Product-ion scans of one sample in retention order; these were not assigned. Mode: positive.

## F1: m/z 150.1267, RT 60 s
[92.8995,6]
[93.0684,7]
[94.0637,6]
[106.0650,5]
[107.0717,8]
[116.9296,3]
[117.0663,6]
[120.0806,25]
[121.0859,6]
[122.0976,14]
[132.0842,6]
[133.0925,5]
[134.0959,52]
[134.9448,6]
[135.1042,100]
[136.1056,5]
[136.1288,5]
[150.1254,18]

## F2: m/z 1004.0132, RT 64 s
[134.9979,13]
[158.9684,15]
[192.9408,8]
[447.8781,11]
[591.0591,7]
[747.1214,12]
[752.7184,6]
[786.7784,14]
[793.5699,11]
[841.7828,6]
[847.5610,12]
[878.7000,5]
[936.2524,7]
[940.9838,10]
[943.9982,100]
[944.9827,32]
[945.0601,12]
[945.9964,20]
[946.5291,5]
[950.2186,12]
[953.5895,6]
[962.0399,9]

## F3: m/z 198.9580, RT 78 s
[114.9484,16]
[116.9282,37]
[120.9538,16]
[128.9828,16]
[131.9744,16]
[134.9413,18]
[138.9507,39]
[140.9600,38]
[150.9596,12]
[151.0061,14]
[151.9467,12]
[152.9492,16]
[156.9619,39]
[158.9653,28]
[159.9687,15]
[174.9726,100]
[176.9785,15]
[192.9908,15]
[193.9790,13]
[194.9837,15]

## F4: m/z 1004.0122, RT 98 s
[181.0846,16]
[264.0922,22]
[581.8064,15]
[678.8770,12]
[680.9268,16]
[749.8279,12]
[805.6980,17]
[818.7657,15]
[882.0133,12]
[943.9899,100]
[944.3757,15]
[944.6204,21]
[944.9998,18]
[945.0730,13]
[945.3055,9]
[945.9800,5]
[946.3521,7]

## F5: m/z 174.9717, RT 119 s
[100.9888,17]
[106.9688,18]
[113.9457,20]
[113.9648,11]
[115.9707,24]
[120.9380,42]
[122.9490,19]
[123.0054,6]
[124.9777,19]
[133.1087,6]
[134.9403,15]
[138.9524,100]
[139.9502,12]
[140.0602,21]
[140.8975,8]
[140.9654,37]
[150.9524,21]
[156.9640,70]
[157.9665,15]
[158.9719,27]
[168.9181,12]
[174.9718,56]

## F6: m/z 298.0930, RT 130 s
[109.0307,11]
[109.1035,15]
[123.0914,20]
[136.0618,100]
[152.0521,14]
[158.9207,15]
[163.9602,13]
[170.9571,15]
[174.9352,11]
[176.9441,10]
[185.1023,18]
[185.9290,15]
[190.9722,13]
[201.9590,9]
[202.9699,16]
[229.9078,18]
[249.0853,13]
[249.1355,17]
[260.8904,16]
[266.8613,23]
[277.9066,13]
[278.8994,16]

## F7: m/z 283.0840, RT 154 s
[107.9776,10]
[110.9678,8]
[125.9808,10]
[130.0904,11]
[136.0614,100]
[136.0871,11]
[137.0636,18]
[138.0255,9]
[156.1208,8]
[158.9835,11]
[167.0042,8]
[178.0524,8]
[193.1041,8]
[209.0742,9]
[213.9191,10]
[224.9140,8]
[225.0722,7]
[230.9228,10]
[239.1604,14]
[244.9161,9]
[251.9107,8]
[270.9210,8]

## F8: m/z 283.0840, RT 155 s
[130.0632,11]
[136.0627,100]
[137.0654,26]
[137.9718,16]
[138.0676,10]
[143.0792,11]
[148.9904,10]
[153.9946,11]
[155.0039,13]
[163.1484,13]
[178.9938,12]
[182.9319,11]
[199.9673,13]
[217.8785,11]
[221.0390,11]
[245.2278,11]
[245.8920,14]
[254.9014,12]
[261.1253,13]
[265.9163,11]
[265.9877,11]
[269.9192,14]

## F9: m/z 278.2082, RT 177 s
[100.9867,14]
[126.0500,14]
[132.0841,16]
[134.0619,12]
[134.9406,15]
[137.0288,11]
[145.0162,10]
[150.0628,17]
[151.0633,100]
[152.0624,16]
[152.9540,20]
[153.0673,10]
[166.0852,19]
[167.9854,13]
[181.0363,14]
[189.0710,11]
[201.0408,11]
[201.9250,11]
[220.1815,15]
[230.9318,15]
[234.9625,10]
[252.9635,12]

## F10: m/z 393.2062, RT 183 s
[107.0882,9]
[110.0640,11]
[129.1027,9]
[130.0860,9]
[149.0281,10]
[157.0323,11]
[159.0765,12]
[206.9188,11]
[223.0912,9]
[231.1136,10]
[239.0960,11]
[254.1331,9]
[267.0970,10]
[276.9025,11]
[300.1415,9]
[300.8971,9]
[307.1346,10]
[324.1305,10]
[327.8710,11]
[330.9086,13]
[375.2024,9]
[393.2082,100]

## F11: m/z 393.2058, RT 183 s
[120.0785,7]
[121.0991,7]
[129.1026,7]
[136.0791,11]
[152.0276,7]
[158.1415,8]
[176.1297,7]
[183.1149,8]
[194.9142,7]
[210.8939,9]
[223.0882,7]
[239.0672,7]
[242.8959,7]
[282.8485,7]
[283.1866,7]
[287.1624,8]
[306.8813,8]
[324.1912,9]
[327.1469,7]
[355.8824,7]
[371.7024,7]
[393.2097,100]

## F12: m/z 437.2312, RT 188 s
[99.0661,66]
[103.0594,100]
[129.1028,71]
[130.0860,67]
[196.1500,61]
[197.1687,62]
[234.1734,74]
[253.0684,60]
[253.1095,61]
[257.1402,65]
[262.9327,77]
[279.9178,62]
[289.1423,73]
[293.0778,62]
[294.1724,73]
[297.1633,62]
[304.0642,71]
[311.8943,67]
[334.3860,63]
[342.2745,66]
[374.0663,65]
[399.2131,85]

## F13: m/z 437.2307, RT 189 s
[111.0727,97]
[132.0780,80]
[151.0844,88]
[165.0733,90]
[210.1346,75]
[238.8929,81]
[247.0825,84]
[248.1378,83]
[275.7380,78]
[282.8654,88]
[292.1448,85]
[295.1664,88]
[297.8977,91]
[303.0758,85]
[313.1889,97]
[315.1926,100]
[323.8654,87]
[341.1045,78]
[364.7181,93]
[370.8437,77]
[385.8470,91]
[390.1905,97]

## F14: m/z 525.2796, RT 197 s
[129.1003,19]
[144.0735,13]
[167.1045,13]
[173.1263,13]
[184.1127,12]
[219.0874,14]
[269.0995,12]
[297.1698,13]
[321.1989,15]
[327.1937,13]
[328.1664,13]
[328.2241,12]
[353.0085,15]
[368.2152,15]
[370.0046,15]
[386.9147,12]
[416.9571,14]
[420.4388,15]
[434.8840,19]
[480.2152,22]
[493.7679,14]
[525.2873,100]

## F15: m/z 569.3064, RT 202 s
[110.0994,54]
[117.9594,67]
[129.1017,55]
[174.1071,55]
[187.1114,54]
[253.1378,100]
[279.1322,74]
[281.1374,54]
[288.0703,58]
[293.1013,56]
[319.1169,55]
[326.0823,75]
[349.1157,57]
[361.8805,57]
[373.1042,60]
[396.8265,66]
[430.9585,70]
[431.2808,76]
[444.8049,76]
[457.9286,80]
[472.7520,56]
[528.1592,66]

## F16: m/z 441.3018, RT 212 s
[116.0717,36]
[120.0851,16]
[139.0727,15]
[157.0224,15]
[171.1004,15]
[185.1644,100]
[210.1260,15]
[213.1594,68]
[214.1647,24]
[221.1278,19]
[229.1579,23]
[231.9039,16]
[272.0788,15]
[281.1110,18]
[303.9739,15]
[325.1381,17]
[339.2362,15]
[371.1044,18]
[371.2003,17]
[413.0977,20]
[423.1613,15]
[439.2218,16]

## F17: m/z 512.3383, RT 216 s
[116.0721,34]
[143.1183,20]
[171.1123,100]
[195.1451,16]
[199.1839,28]
[229.1582,17]
[239.1780,24]
[266.1956,22]
[284.2000,59]
[307.1676,18]
[320.3723,16]
[326.1725,16]
[345.9958,17]
[350.0203,17]
[351.1605,18]
[372.0099,17]
[381.1238,17]
[382.8741,17]
[383.0455,20]
[406.9083,17]
[424.9647,20]
[453.2141,16]

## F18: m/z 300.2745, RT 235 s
[107.0902,13]
[135.1252,10]
[140.1434,100]
[142.9720,10]
[146.9809,10]
[149.0608,10]
[152.9800,11]
[187.0787,11]
[207.0590,12]
[217.1564,9]
[228.1068,11]
[229.0456,11]
[231.9310,9]
[235.1701,9]
[237.1539,11]
[245.1124,10]
[248.9503,9]
[253.9839,12]
[263.7334,9]
[264.2345,18]
[264.7329,10]
[300.2723,11]

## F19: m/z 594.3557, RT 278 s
[104.1071,37]
[105.1141,11]
[121.0662,10]
[132.1049,14]
[307.1290,11]
[366.1561,11]
[372.1938,11]
[376.2786,12]
[379.1833,11]
[400.8448,12]
[414.8549,10]
[433.2091,10]
[457.9969,13]
[512.2684,11]
[533.2575,10]
[539.0684,10]
[558.3400,45]
[559.3388,29]
[561.3497,11]
[576.3528,100]
[577.3530,36]
[594.3618,22]

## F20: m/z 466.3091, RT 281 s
[121.1012,20]
[147.1203,35]
[158.0809,31]
[159.1150,23]
[185.1300,13]
[209.1314,23]
[211.1486,16]
[213.1309,14]
[213.1614,25]
[223.1472,13]
[224.1548,13]
[227.1437,36]
[229.1611,16]
[241.2000,17]
[264.1583,14]
[265.1215,13]
[319.2430,62]
[320.2455,26]
[337.2531,100]
[338.2579,19]
[412.2860,63]
[413.2850,17]

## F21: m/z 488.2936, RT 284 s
[107.0862,3]
[155.1080,3]
[158.0840,3]
[176.9972,3]
[181.0793,3]
[221.1130,3]
[224.1239,3]
[226.1874,4]
[227.0622,3]
[227.1809,4]
[233.0964,3]
[302.1376,3]
[337.1301,3]
[337.2487,3]
[362.1799,3]
[371.1963,3]
[412.1355,3]
[412.2891,3]
[413.2733,15]
[470.2864,9]
[486.2922,3]
[488.3004,100]

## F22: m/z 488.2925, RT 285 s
[107.0862,60]
[111.0815,78]
[133.0054,68]
[141.0677,57]
[165.0964,62]
[165.1297,66]
[177.9942,60]
[183.1043,62]
[196.1082,67]
[201.0806,79]
[208.1030,71]
[210.9982,100]
[211.0907,57]
[215.1348,93]
[333.0337,60]
[336.8763,60]
[339.1814,60]
[374.0278,90]
[377.1519,57]
[413.2736,88]
[427.6849,59]
[470.2764,59]

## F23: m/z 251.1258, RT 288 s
[91.0519,14]
[97.9889,11]
[121.0307,53]
[122.0363,20]
[128.0487,15]
[134.9402,14]
[144.9827,13]
[146.9157,15]
[147.0001,10]
[149.0591,100]
[150.0654,12]
[152.0030,10]
[159.9535,15]
[162.9678,16]
[174.9325,19]
[177.0949,16]
[180.9506,15]
[184.9723,15]
[188.9315,13]
[205.0848,11]
[205.1304,15]
[209.1748,12]

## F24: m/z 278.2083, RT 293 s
[123.0805,13]
[134.9426,17]
[135.1115,13]
[137.0080,11]
[148.0664,15]
[149.0804,14]
[150.0539,15]
[151.0646,100]
[152.0645,26]
[152.9545,18]
[164.1643,16]
[166.0843,24]
[170.9651,15]
[180.9509,14]
[187.0000,12]
[192.8858,12]
[213.0353,16]
[214.9159,12]
[218.9256,13]
[230.9351,13]
[233.9724,11]
[247.0638,17]

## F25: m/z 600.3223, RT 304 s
[123.0480,13]
[153.0896,12]
[169.1044,12]
[184.0739,100]
[195.0339,13]
[213.1225,12]
[229.1030,17]
[256.1741,11]
[257.2167,12]
[263.0747,11]
[332.1516,12]
[348.1721,13]
[355.1547,13]
[371.1734,11]
[425.2518,12]
[442.2110,12]
[495.3218,12]
[507.3080,14]
[512.8724,15]
[564.2380,13]
[582.3303,12]
[600.3277,12]

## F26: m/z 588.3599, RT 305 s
[98.9829,5]
[125.0035,11]
[183.1042,6]
[184.0751,100]
[185.0739,12]
[188.1010,6]
[219.1318,5]
[317.1353,7]
[329.1371,6]
[350.8882,5]
[353.2183,8]
[365.1668,6]
[378.3469,8]
[382.2589,6]
[389.1652,6]
[405.3022,7]
[444.3059,6]
[468.1466,8]
[473.1505,5]
[492.3763,5]
[497.3035,5]
[503.2829,7]

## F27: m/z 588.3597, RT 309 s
[104.1101,32]
[105.1099,9]
[137.0568,11]
[137.1361,9]
[145.0786,12]
[184.0733,100]
[185.0779,10]
[211.1338,10]
[280.1738,10]
[283.1967,10]
[295.1183,13]
[320.6534,10]
[351.2011,9]
[373.2887,11]
[403.0151,12]
[417.1603,10]
[418.2820,9]
[420.8184,14]
[449.9011,13]
[505.5473,11]
[535.3503,10]
[588.3602,28]

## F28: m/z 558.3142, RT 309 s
[151.0770,16]
[175.1116,14]
[177.1268,14]
[184.0722,100]
[195.0948,16]
[223.0940,13]
[251.0932,15]
[277.1341,17]
[294.1755,17]
[295.1491,15]
[324.6643,13]
[339.1443,27]
[341.2182,14]
[357.9276,14]
[371.0772,13]
[389.8954,14]
[397.3142,16]
[414.0282,13]
[417.8271,14]
[419.1177,14]
[426.3273,17]
[504.1701,13]

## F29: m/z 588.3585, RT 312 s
[124.0227,13]
[124.9976,11]
[132.9823,13]
[167.0685,12]
[184.0725,100]
[185.0751,20]
[187.1522,10]
[187.9126,11]
[189.1532,11]
[241.9848,12]
[257.1144,13]
[297.2076,13]
[343.2321,12]
[348.9075,15]
[356.0626,11]
[387.2162,15]
[387.2632,12]
[405.2949,13]
[412.1474,11]
[412.1797,13]
[441.1943,12]
[444.0665,12]

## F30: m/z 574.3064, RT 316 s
[71.8892,20]
[104.1076,18]
[137.0571,17]
[169.1201,16]
[184.0754,100]
[185.0772,24]
[253.1540,15]
[279.1127,17]
[292.8736,16]
[301.1702,20]
[313.1259,35]
[365.9167,19]
[373.8510,18]
[395.1204,16]
[427.7758,17]
[427.8869,17]
[440.9526,15]
[441.2243,17]
[444.8477,17]
[448.2141,29]
[518.2139,23]
[541.2940,15]

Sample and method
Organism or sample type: Acropora yongei
MS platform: maXis
Sample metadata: extract: 70% methanol; method: C18 UPLC, positive ESI, maXis Q-TOF; material: coral tissue extract
Study: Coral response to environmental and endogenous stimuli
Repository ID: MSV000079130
